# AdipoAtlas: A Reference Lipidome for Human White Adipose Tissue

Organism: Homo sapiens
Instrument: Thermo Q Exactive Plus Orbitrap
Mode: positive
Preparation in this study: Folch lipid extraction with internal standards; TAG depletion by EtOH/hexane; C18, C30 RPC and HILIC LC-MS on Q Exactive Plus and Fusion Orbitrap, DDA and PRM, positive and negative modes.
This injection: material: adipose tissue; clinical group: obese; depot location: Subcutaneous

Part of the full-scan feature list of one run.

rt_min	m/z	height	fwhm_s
10.33	235.173	7.8e5	6
10.33	166.052	4.0e5	5
10.33	167.049	3.9e5	16
10.33	189.073	3.2e5	19
10.34	694.422	2.2e6	47
10.34	650.396	1.6e6	23
10.34	199.039	9.4e5	22
10.34	211.012	8.0e5	3
10.34	638.403	4.8e5	32
10.35	232.154	3.2e5	7
10.36	158.013	1.4e6	3
10.36	159.030	3.6e5	25
10.37	160.023	2.7e5	72
10.38	175.985	1.1e6	23
10.38	177.055	5.0e5	9
10.38	223.096	2.9e5	15
10.39	315.964	2.3e5	181
10.40	235.913	7.3e5	185
10.42	167.049	4.0e5	4
10.45	199.189	1.1e6	42
10.47	211.012	8.4e5	7
10.47	162.969	3.8e5	15
10.48	158.973	1.4e6	4
10.48	158.013	1.3e6	4
10.48	483.635	1.2e6	44
10.54	211.012	8.6e5	5
10.54	660.416	4.2e5	32
10.54	194.118	4.1e5	13
10.54	223.096	2.7e5	9
10.54	529.807	2.6e5	44
10.55	167.049	4.1e5	13
10.56	171.149	5.8e5	80
10.58	159.970	1.4e6	4
10.59	183.062	4.8e5	79
10.60	214.096	4.5e5	3
10.61	194.118	4.6e5	4
10.63	159.030	3.3e5	13
10.64	622.364	7.9e5	7
10.64	660.918	3.0e5	27
10.65	211.012	8.6e5	3
10.66	158.013	1.4e6	10
10.66	175.985	1.1e6	18
10.66	454.284	3.2e5	18
10.67	211.012	8.6e5	3
10.68	158.013	1.4e6	4
10.68	194.118	5.0e5	3
10.69	158.973	1.4e6	7
10.71	672.409	1.5e6	24
10.71	362.210	8.3e5	8
10.71	162.969	3.6e5	7
10.72	159.970	1.4e6	9
10.73	716.435	1.3e6	46
10.73	211.012	8.9e5	3
10.73	672.910	8.7e5	24
10.73	189.073	3.2e5	27
10.73	682.931	2.5e5	32
10.74	483.969	8.6e5	44
10.75	158.013	1.4e6	3
10.75	158.973	1.3e6	3
10.75	162.969	4.0e5	20
10.79	158.154	6.2e5	56
10.79	167.049	4.3e5	14
10.81	218.139	1.1e6	6
10.81	551.820	2.8e5	23
10.82	221.158	4.0e5	6
10.83	158.973	1.4e6	5
10.83	159.970	1.4e6	9
10.83	194.118	5.5e5	12
10.84	158.013	1.5e6	6
10.84	223.096	3.0e5	18
10.86	214.085	8.4e5	10
10.87	158.973	1.4e6	7
10.87	159.030	3.8e5	14
10.89	498.310	1.2e6	45
10.92	211.012	9.0e5	6
10.94	159.970	1.4e6	4
10.95	498.979	3.5e5	48
10.95	258.170	3.0e5	7
10.96	199.189	1.1e6	22
10.96	682.429	3.8e5	33
10.98	211.012	9.5e5	6
10.99	468.959	4.8e5	24
11.00	158.973	1.4e6	4
11.02	158.013	1.3e6	3
11.03	333.699	3.3e5	6
11.04	158.973	1.4e6	5
11.04	342.212	6.6e5	7
11.04	166.052	2.8e5	3
11.04	194.118	5.7e5	9
11.04	666.391	2.8e5	6
11.05	694.422	1.1e6	25
11.05	211.012	9.0e5	5
11.05	210.058	8.7e5	37
11.05	738.448	8.3e5	47
11.07	159.970	1.4e6	9
11.07	223.096	3.0e5	6
11.08	199.039	8.6e5	29
11.08	694.923	7.2e5	22
11.10	158.013	1.4e6	9
11.11	189.073	2.9e5	12
11.11	233.112	2.2e5	39
11.11	158.973	1.4e6	10
11.11	384.223	9.3e5	8
11.11	738.950	6.2e5	45
11.12	229.155	3.3e5	9
11.14	211.012	9.8e5	4
11.15	199.039	8.4e5	2
11.15	182.032	3.6e5	76
11.16	739.451	2.8e5	35
11.17	704.442	3.1e5	29
11.17	162.969	3.8e5	7
11.18	393.228	2.6e5	33
11.20	199.039	8.1e5	3
11.21	158.013	1.3e6	6
11.23	513.654	4.0e5	31
11.25	199.039	8.4e5	3
11.25	297.991	2.9e5	150
11.26	211.012	1.0e6	7
11.27	162.969	3.4e5	7
11.28	158.973	1.3e6	2
11.30	158.973	1.2e6	3
11.31	194.118	1.9e6	9
11.31	573.833	2.3e5	36
11.32	207.142	7.9e5	7
11.33	158.973	1.3e6	4
11.34	158.013	1.3e6	3
11.34	214.085	6.3e5	7
11.35	162.969	3.3e5	3
11.36	159.970	1.4e6	18
11.36	159.030	3.6e5	28
11.36	528.330	2.4e5	22
11.37	218.975	2.5e5	74
11.37	782.474	2.4e5	24
11.38	199.039	8.7e5	12
11.38	717.438	2.4e5	25
11.40	716.936	6.0e5	23
11.41	158.013	1.4e6	8
11.41	158.973	1.3e6	2
11.41	527.661	6.1e5	27
11.41	162.969	3.4e5	7
11.43	233.915	8.0e5	183
11.43	364.225	7.1e5	7
11.43	483.969	4.6e5	23
11.43	716.435	6.9e5	26
11.44	199.999	1.7e6	19
11.44	167.049	4.6e5	31
11.44	726.957	2.4e5	23
11.44	200.023	2.2e5	211
11.45	211.012	1.1e6	10
11.45	760.461	4.9e5	43
11.45	193.986	3.6e5	123
11.45	189.073	2.5e5	20
11.46	158.973	1.3e6	7
11.47	160.023	2.6e5	43
11.48	513.320	7.7e5	42
11.48	483.635	6.3e5	23
11.49	162.969	3.4e5	3
11.51	199.999	1.5e6	8
11.51	512.986	1.0e6	43
11.51	406.236	7.1e5	8
11.51	726.455	2.3e5	29
11.52	167.048	4.2e5	8
11.53	214.085	7.3e5	8
11.55	211.012	1.1e6	11
11.55	193.986	3.6e5	5
11.55	415.241	3.5e5	21
11.55	162.969	2.9e5	3
11.61	167.048	3.6e5	21
11.63	223.096	2.9e5	31
11.64	210.058	7.7e5	5
11.68	162.969	4.0e5	8
11.75	201.072	4.4e5	2
11.78	165.114	4.2e5	3
11.78	178.109	2.6e5	3
11.79	199.999	2.1e6	6
11.79	176.983	8.1e5	5
11.80	232.120	4.6e5	226
11.81	217.049	6.2e5	16
11.81	202.014	2.1e5	16
11.81	202.994	7.7e5	5
11.82	165.114	1.1e6	3
11.82	176.093	5.8e5	3
11.82	184.003	2.9e5	27
11.83	166.052	2.7e5	12
11.83	210.028	2.2e5	92
11.84	211.012	1.7e6	14
11.84	201.072	1.1e6	8
11.84	202.994	7.2e5	5
11.84	193.986	5.7e5	22
11.86	158.973	2.3e6	100
11.86	192.124	8.4e5	5
11.86	161.082	3.4e5	4
11.87	204.125	3.6e5	5
11.87	276.196	2.5e5	9
11.89	163.098	1.3e6	4
11.93	165.114	1.7e6	6
11.93	199.189	1.1e6	147
11.94	155.129	6.4e5	8
11.96	276.196	2.7e5	4
11.97	158.154	1.4e6	19
